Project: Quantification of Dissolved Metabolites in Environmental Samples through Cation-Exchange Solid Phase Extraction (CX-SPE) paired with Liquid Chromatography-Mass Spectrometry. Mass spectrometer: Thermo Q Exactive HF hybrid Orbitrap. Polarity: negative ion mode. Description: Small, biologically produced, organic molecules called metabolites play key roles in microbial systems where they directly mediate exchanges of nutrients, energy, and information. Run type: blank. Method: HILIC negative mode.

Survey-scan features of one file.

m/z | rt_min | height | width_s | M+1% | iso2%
214.081 | 12.04 | 2.1e5 | 20 | - | -
322.886 | 12.05 | 8.0e4 | 66 | - | -
78.973 | 12.05 | 4.6e4 | 48 | - | -
61.001 | 12.07 | 2.9e5 | 10 | - | -
132.029 | 12.07 | 9.8e4 | 23 | - | -
119.946 | 12.07 | 7.1e4 | 112 | - | -
125.899 | 12.09 | 7.6e4 | 78 | - | -
258.921 | 12.10 | 4.5e4 | 39 | - | -
227.136 | 12.12 | 4.5e4 | 13 | - | -
183.992 | 12.14 | 4.1e4 | 10 | - | -
61.027 | 12.15 | 7.2e4 | 21 | - | -
212.133 | 12.15 | 6.0e4 | 21 | - | -
114.004 | 12.17 | 2.5e5 | 12 | - | -
428.851 | 12.17 | 4.3e4 | 43 | - | -
110.035 | 12.19 | 2.9e5 | 31 | - | -
108.019 | 12.19 | 2.6e5 | 7 | - | -
65.997 | 12.19 | 2.1e5 | 10 | - | -
146.071 | 12.19 | 1.5e5 | 10 | - | -
172.062 | 12.19 | 1.5e5 | 9 | - | -
202.073 | 12.19 | 1.3e5 | 9 | - | -
104.024 | 12.19 | 1.2e5 | 6 | - | -
210.078 | 12.19 | 1.2e5 | 7 | - | -
184.062 | 12.19 | 1.2e5 | 11 | - | -
161.082 | 12.19 | 1.1e5 | 9 | - | -
69.008 | 12.19 | 1.0e5 | 7 | - | -
225.089 | 12.19 | 1.0e5 | 11 | - | -
200.094 | 12.19 | 1.0e5 | 8 | - | -
216.089 | 12.19 | 1.0e5 | 29 | - | -
164.082 | 12.19 | 1.0e5 | 6 | - | -
138.030 | 12.19 | 9.0e4 | 23 | - | -
94.004 | 12.19 | 8.9e4 | 12 | - | -
196.062 | 12.19 | 8.2e4 | 8 | - | -
133.059 | 12.19 | 8.2e4 | 21 | - | -
188.057 | 12.19 | 8.0e4 | 7 | - | -
191.056 | 12.19 | 7.7e4 | 11 | - | -
135.030 | 12.19 | 7.7e4 | 7 | - | -
123.019 | 12.19 | 7.6e4 | 10 | - | -
184.019 | 12.19 | 7.5e4 | 11 | - | -
237.089 | 12.19 | 7.3e4 | 9 | - | -
142.040 | 12.19 | 6.7e4 | 26 | - | -
211.073 | 12.19 | 6.1e4 | 16 | - | -
151.050 | 12.19 | 6.1e4 | 15 | - | -
76.003 | 12.19 | 5.9e4 | 21 | - | -
199.062 | 12.19 | 5.7e4 | 18 | - | -
243.100 | 12.19 | 5.6e4 | 7 | - | -
79.029 | 12.19 | 5.4e4 | 20 | - | -
132.019 | 12.19 | 5.3e4 | 7 | - | -
115.050 | 12.19 | 4.9e4 | 8 | - | -
180.077 | 12.19 | 4.8e4 | 7 | - | -
122.071 | 12.19 | 4.7e4 | 24 | - | -
185.046 | 12.19 | 4.7e4 | 17 | - | -
176.082 | 12.19 | 4.6e4 | 31 | - | -
117.045 | 12.19 | 4.5e4 | 26 | - | -
160.070 | 12.19 | 4.5e4 | 7 | - | -
173.035 | 12.19 | 4.4e4 | 130 | - | -
125.071 | 12.19 | 4.4e4 | 19 | - | -
226.073 | 12.19 | 4.2e4 | 12 | - | -
199.018 | 12.20 | 1.5e5 | 13 | - | -
212.017 | 12.20 | 7.3e4 | 46 | - | -
189.040 | 12.20 | 6.0e4 | 33 | - | -
113.966 | 12.20 | 5.5e4 | 9 | - | -
134.864 | 12.23 | 8.6e4 | 13 | - | -
61.998 | 12.23 | 7.1e4 | 9 | - | -
115.014 | 12.23 | 5.8e4 | 22 | - | -
61.996 | 12.25 | 3.0e5 | 25 | - | -
212.132 | 12.25 | 6.3e4 | 22 | - | -
114.935 | 12.27 | 9.2e4 | 9 | - | -
181.014 | 12.30 | 2.7e5 | 14 | - | -
122.035 | 12.32 | 3.1e5 | 10 | - | -
160.051 | 12.32 | 1.5e5 | 9 | - | -
108.039 | 12.32 | 8.5e4 | 11 | - | -
230.105 | 12.32 | 6.5e4 | 10 | - | -
61.036 | 12.32 | 5.5e4 | 57 | - | -
204.089 | 12.32 | 5.3e4 | 9 | - | -
137.046 | 12.32 | 4.8e4 | 39 | - | -
199.073 | 12.32 | 3.9e4 | 27 | - | -
179.057 | 12.33 | 5.8e4 | 10 | - | -
113.023 | 12.33 | 3.9e4 | 54 | - | -
116.024 | 12.35 | 1.7e5 | 6 | - | -
89.013 | 12.35 | 9.5e4 | 9 | - | -
159.029 | 12.35 | 8.3e4 | 14 | - | -
155.035 | 12.35 | 6.5e4 | 8 | - | -
115.029 | 12.35 | 5.6e4 | 8 | - | -
158.035 | 12.35 | 5.5e4 | 28 | - | -
169.051 | 12.35 | 4.9e4 | 7 | - | -
243.100 | 12.35 | 4.5e4 | 9 | - | -
406.869 | 12.35 | 4.4e4 | 39 | - | -
199.062 | 12.35 | 4.4e4 | 9 | - | -
241.084 | 12.35 | 4.1e4 | 9 | - | -
211.074 | 12.35 | 4.0e4 | 9 | - | -
215.093 | 12.35 | 3.9e4 | 7 | - | -
145.983 | 12.36 | 4.5e4 | 68 | - | -
255.100 | 12.41 | 4.2e4 | 8 | - | -
166.976 | 12.43 | 4.8e4 | 9 | - | -
215.010 | 12.43 | 4.2e4 | 115 | - | -
125.899 | 12.45 | 8.6e4 | 70 | - | -
329.125 | 12.45 | 4.8e4 | 54 | - | -
92.927 | 12.45 | 4.2e4 | 14 | - | -
166.014 | 12.46 | 1.5e5 | 13 | - | -
114.935 | 12.46 | 1.1e5 | 11 | - | -
